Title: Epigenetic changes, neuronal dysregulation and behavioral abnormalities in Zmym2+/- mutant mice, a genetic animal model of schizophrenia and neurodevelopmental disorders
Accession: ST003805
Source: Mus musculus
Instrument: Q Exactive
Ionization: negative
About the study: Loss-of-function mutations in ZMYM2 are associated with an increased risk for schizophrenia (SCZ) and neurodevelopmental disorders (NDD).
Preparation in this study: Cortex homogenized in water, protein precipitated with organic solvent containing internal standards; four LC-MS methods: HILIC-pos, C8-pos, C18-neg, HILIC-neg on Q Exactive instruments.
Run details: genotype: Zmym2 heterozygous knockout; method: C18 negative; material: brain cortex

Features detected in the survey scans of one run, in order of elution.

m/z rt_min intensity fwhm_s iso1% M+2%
96.967 2.15 4.1e5 3 - -
146.962 2.16 3.4e5 1 - -
146.962 2.19 3.8e5 2 - -
112.986 2.21 1.0e6 14 - -
98.956 2.21 9.9e5 5 - -
103.920 2.21 5.4e5 5 - -
140.986 2.23 7.5e5 6 - -
98.956 2.24 8.6e5 2 - -
112.986 2.29 9.4e5 3 - -
103.920 2.29 5.3e5 3 - -
146.962 2.29 4.0e5 6 - -
89.024 2.30 2.2e6 17 - -
88.988 2.31 1.1e6 3 - -
98.956 2.31 9.1e5 4 - -
78.959 2.31 6.0e5 2 - -
146.962 2.32 3.6e5 1 - -
248.973 2.33 5.0e5 33 - -
103.920 2.33 5.8e5 5 - -
112.986 2.34 1.0e6 3 - -
122.976 2.34 7.1e5 10 - -
146.962 2.34 3.5e5 4 - -
112.986 2.37 9.6e5 2 - -
122.976 2.37 6.7e5 2 - -
98.956 2.38 9.2e5 4 - -
103.920 2.39 4.7e5 1 - -
78.959 2.40 5.8e5 13 - -
122.976 2.42 5.9e5 1 - -
112.986 2.44 8.7e5 3 - -
103.920 2.44 5.0e5 4 - -
146.962 2.44 3.4e5 4 - -
112.985 2.47 9.1e5 1 - -
122.976 2.47 6.2e5 2 - -
98.956 2.48 9.2e5 6 - -
88.988 2.49 1.1e6 16 - -
103.920 2.49 5.4e5 6 - -
122.976 2.51 6.9e5 3 - -
146.962 2.51 4.1e5 5 - -
112.986 2.52 1.0e6 1 - -
87.008 2.54 3.8e5 117 - -
112.986 2.54 9.4e5 2 - -
122.976 2.56 6.2e5 2 - -
146.962 2.57 3.2e5 1 - -
89.024 2.59 2.3e6 47 - -
112.986 2.59 9.7e5 2 - -
103.920 2.59 5.3e5 6 - -
78.959 2.59 4.7e5 9 - -
146.962 2.59 3.5e5 2 - -
112.986 2.61 8.9e5 1 - -
146.962 2.62 3.7e5 1 - -
138.970 2.64 3.5e5 5 - -
103.920 2.68 5.2e5 1 - -
146.962 2.69 3.6e5 3 - -
98.956 2.71 9.4e5 11 - -
174.956 2.71 1.9e6 110 - -
88.988 2.71 1.1e6 6 - -
112.986 2.71 9.8e5 1 3 -
122.976 2.71 6.8e5 9 - -
103.920 2.71 5.4e5 4 - -
146.962 2.72 3.9e5 2 - -
216.909 2.72 3.2e5 214 - -
112.986 2.73 8.8e5 1 - -
103.920 2.77 5.2e5 4 - -
122.976 2.78 6.6e5 3 - -
146.962 2.78 4.2e5 3 - -
117.929 2.78 4.0e5 112 - -
112.986 2.78 9.8e5 4 - -
98.956 2.78 8.9e5 3 - -
78.959 2.80 4.1e5 4 - -
88.988 2.81 1.1e6 6 - -
98.956 2.81 8.7e5 3 - -
146.962 2.81 3.4e5 2 - -
103.920 2.83 4.9e5 1 - -
146.962 2.83 3.7e5 2 - -
122.976 2.84 6.6e5 3 - -
103.920 2.85 4.9e5 3 - -
146.962 2.87 3.6e5 2 - -
122.976 2.88 6.3e5 3 - -
171.066 2.89 3.4e5 5 12 -
88.988 2.92 1.1e6 12 - -
112.986 2.92 1.0e6 8 - -
103.920 2.92 6.1e5 5 - -
117.929 2.92 4.3e5 76 - -
224.971 2.92 1.1e6 477 - -
98.956 2.92 9.4e5 7 - -
140.986 2.92 7.6e5 44 - -
122.976 2.92 6.9e5 3 - -
87.925 2.92 5.5e5 48 - -
208.937 2.92 5.3e5 281 - -
180.912 2.92 5.3e5 394 - -
118.942 2.92 4.1e5 61 - -
138.970 2.92 3.8e5 16 - -
186.929 2.92 2.8e5 544 - -
146.962 2.93 4.0e5 3 - -
112.986 2.97 1.1e6 2 - -
122.976 2.97 6.6e5 3 - -
112.986 2.99 9.9e5 1 - -
146.962 2.99 3.8e5 2 - -
103.920 2.99 5.1e5 2 - -
112.986 3.01 9.4e5 1 - -
87.925 3.03 5.3e5 2 - -
